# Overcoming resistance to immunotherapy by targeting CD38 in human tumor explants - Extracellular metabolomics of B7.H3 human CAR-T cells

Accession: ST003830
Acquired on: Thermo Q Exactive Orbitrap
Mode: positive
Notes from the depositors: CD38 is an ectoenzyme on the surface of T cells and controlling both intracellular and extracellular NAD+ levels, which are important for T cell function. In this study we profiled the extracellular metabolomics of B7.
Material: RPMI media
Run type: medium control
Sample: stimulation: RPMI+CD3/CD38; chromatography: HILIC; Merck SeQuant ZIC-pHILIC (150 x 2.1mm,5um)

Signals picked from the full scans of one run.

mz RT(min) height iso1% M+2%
340.860 17.82 1.0e6 - -
358.918 17.82 9.1e5 - -
317.916 17.82 8.1e5 - -
765.742 17.82 7.8e5 - -
633.851 17.82 7.5e5 - -
593.807 17.82 7.2e5 - -
128.937 17.82 6.5e5 - -
805.760 17.82 6.5e5 - -
357.909 17.82 4.8e5 - -
750.303 17.82 4.7e5 64 -
128.993 17.84 1.6e6 - -
792.294 17.84 5.5e5 - -
877.747 17.84 4.2e5 - -
275.034 17.84 3.5e5 - -
696.848 17.84 2.6e5 - -
761.294 17.86 4.8e5 - -
340.904 17.88 8.0e5 - -
128.971 17.88 7.0e5 - -
128.973 17.88 3.3e5 - -
699.769 17.88 3.2e5 - -
128.915 17.89 1.5e6 - -
210.943 17.91 2.9e5 - -
302.905 17.91 2.7e5 - -
166.975 17.91 2.6e5 - -
704.807 17.93 5.4e5 - -
180.964 17.97 4.0e5 - -
841.772 17.97 3.1e5 - -
124.039 17.97 2.9e5 - -
736.749 17.99 5.8e5 - -
140.972 17.99 4.3e5 - -
144.920 17.99 4.0e5 - -
758.730 17.99 3.5e5 - -
128.950 18.01 2.4e6 - -
714.767 18.01 1.3e6 - -
674.748 18.01 1.2e6 - -
652.767 18.01 1.1e6 - -
94.930 18.01 1.0e6 - -
780.712 18.01 5.4e5 - -
922.750 18.01 4.9e5 - -
820.732 18.01 4.9e5 - -
842.713 18.01 4.8e5 - -
900.769 18.01 4.8e5 - -
392.288 18.01 3.8e5 - -
570.785 18.01 3.7e5 - -
286.928 18.01 3.2e5 - -
608.803 18.03 1.5e6 - -
546.804 18.03 1.5e6 - -
608.777 18.03 1.5e6 - -
330.877 18.03 1.4e6 - -
630.785 18.03 1.3e6 - -
692.786 18.03 1.3e6 - -
374.866 18.03 8.9e5 - -
436.841 18.03 8.7e5 - -
754.785 18.03 7.3e5 - -
838.768 18.03 6.9e5 - -
798.750 18.03 6.7e5 - -
776.767 18.03 6.3e5 - -
714.740 18.03 3.7e5 - -
752.722 18.03 3.2e5 - -
440.839 18.05 2.9e6 - -
502.839 18.05 1.9e6 - -
524.822 18.05 1.8e6 - -
480.857 18.05 1.7e6 - -
670.804 18.05 1.6e6 - -
586.822 18.05 1.5e6 - -
312.892 18.05 1.4e6 - -
542.858 18.05 1.3e6 - -
648.822 18.05 1.3e6 - -
732.804 18.05 1.0e6 - -
816.787 18.05 6.0e5 - -
664.795 18.05 5.5e5 - -
690.722 18.05 4.6e5 - -
854.740 18.05 3.6e5 - -
710.821 18.05 3.3e5 - -
626.840 18.05 3.1e5 - -
144.974 18.05 2.8e5 - -
224.913 18.07 2.9e6 - -
268.902 18.07 2.4e6 - -
584.759 18.07 1.3e6 - -
564.839 18.07 1.2e6 - -
228.910 18.07 8.9e5 - -
144.934 18.07 8.7e5 - -
518.813 18.07 8.6e5 - -
646.760 18.07 7.5e5 - -
708.759 18.07 7.4e5 - -
144.933 18.07 7.3e5 - -
686.777 18.07 7.1e5 - -
580.814 18.07 6.7e5 - -
602.796 18.07 6.5e5 - -
624.777 18.07 6.2e5 - -
624.750 18.07 5.9e5 - -
770.759 18.07 5.9e5 - -
748.776 18.07 4.8e5 - -
730.742 18.07 4.6e5 - -
144.935 18.07 3.6e5 - -
814.723 18.07 3.2e5 - -
452.816 18.07 3.0e5 - -
518.787 18.09 1.6e6 - -
434.831 18.09 1.6e6 - -
456.813 18.09 1.3e6 - -
540.796 18.09 8.5e5 - -
496.831 18.09 8.5e5 - -
562.777 18.09 7.1e5 - -
668.742 18.09 5.1e5 - -
600.733 18.10 8.3e5 - -
472.787 18.10 7.1e5 - -
480.793 18.10 5.5e5 - -
684.715 18.10 3.4e5 - -
724.733 18.10 3.2e5 - -
746.716 18.10 3.0e5 - -
494.769 18.12 1.8e6 7 22
534.761 18.12 7.9e5 - -
80.954 18.12 7.5e5 - -
558.831 18.12 6.7e5 - -
346.851 18.12 5.1e5 - -
350.848 18.14 2.1e6 5 17
328.866 18.14 6.9e5 - -
240.886 18.14 5.9e5 - -
556.769 18.14 4.8e5 - -
702.751 18.14 4.8e5 - -
578.751 18.14 4.6e5 - -
680.769 18.14 4.1e5 - -
616.706 18.14 4.1e5 - -
640.750 18.14 3.8e5 - -
618.769 18.14 3.7e5 - -
662.733 18.14 3.1e5 - -
718.725 18.14 3.0e5 - -
802.707 18.14 2.8e5 - -
428.797 18.16 2.5e6 - -
450.805 18.16 9.6e5 - -
510.743 18.16 8.6e5 - -
144.922 18.16 8.3e5 - -
284.876 18.16 7.3e5 - -
512.805 18.16 6.3e5 - -
430.794 18.16 6.1e5 - -
534.787 18.16 5.6e5 - -
244.884 18.16 4.3e5 - -
550.735 18.16 3.9e5 - -
596.788 18.16 3.4e5 - -
590.779 18.16 3.0e5 - -
368.820 18.16 2.7e5 - -
474.785 18.16 2.7e5 - -
446.769 18.16 2.6e5 - -
444.771 18.18 8.5e5 - -
144.923 18.18 5.8e5 - -
574.806 18.18 5.1e5 - -
488.761 18.18 4.0e5 - -
428.821 18.18 3.9e5 - -
406.776 18.18 3.9e5 - -
344.840 18.18 3.1e5 - -
528.779 18.18 3.0e5 - -
512.741 18.18 2.7e5 - -
366.822 18.20 1.1e6 - -
404.778 18.20 1.1e6 - -
218.866 18.20 4.8e5 - -
260.858 18.20 3.3e5 - -
612.761 18.20 2.9e5 - -
550.761 18.20 2.9e5 - -
338.806 18.22 1.5e6 - -
96.928 18.22 1.0e6 - -
300.811 18.22 5.4e5 - -
340.804 18.22 4.1e5 - -
466.779 18.22 3.9e5 - -
216.868 18.24 2.0e6 - -
382.796 18.24 5.5e5 - -
526.717 18.24 3.6e5 - -
160.909 18.24 3.1e5 - -
460.745 18.24 3.0e5 - -
298.813 18.26 2.0e6 - -
420.752 18.26 3.4e5 - -
250.051 18.28 2.6e6 9 9
354.780 18.28 3.2e5 - -
277.095 18.30 3.1e5 - -
202.217 18.38 9.8e5 - -
348.662 18.40 3.5e5 - -
132.102 18.42 2.1e6 - -
210.089 18.42 5.0e5 - -
128.071 18.47 1.9e6 - -
360.671 18.49 3.9e5 - -
200.201 18.49 3.7e5 - -
360.170 18.55 1.2e6 - -
272.113 18.63 4.7e5 - -
109.101 18.67 4.3e5 - -
290.124 18.72 1.8e6 15 -
396.849 18.72 3.5e5 - -
83.060 18.90 2.6e6 5 -
81.045 18.90 4.0e5 - -
74.060 18.90 3.8e5 - -
95.060 18.90 2.9e5 - -
292.142 18.94 1.0e6 - -
168.138 18.94 4.8e5 - -
144.982 18.94 3.3e5 - -
124.087 19.02 1.3e6 - -
152.047 19.06 5.7e5 - -
162.076 19.08 1.1e6 - -
147.077 19.08 7.5e5 - -
130.050 19.08 6.3e5 - -
318.900 19.08 5.2e5 - -
202.180 19.08 5.1e5 - -
132.066 19.08 4.9e5 - -
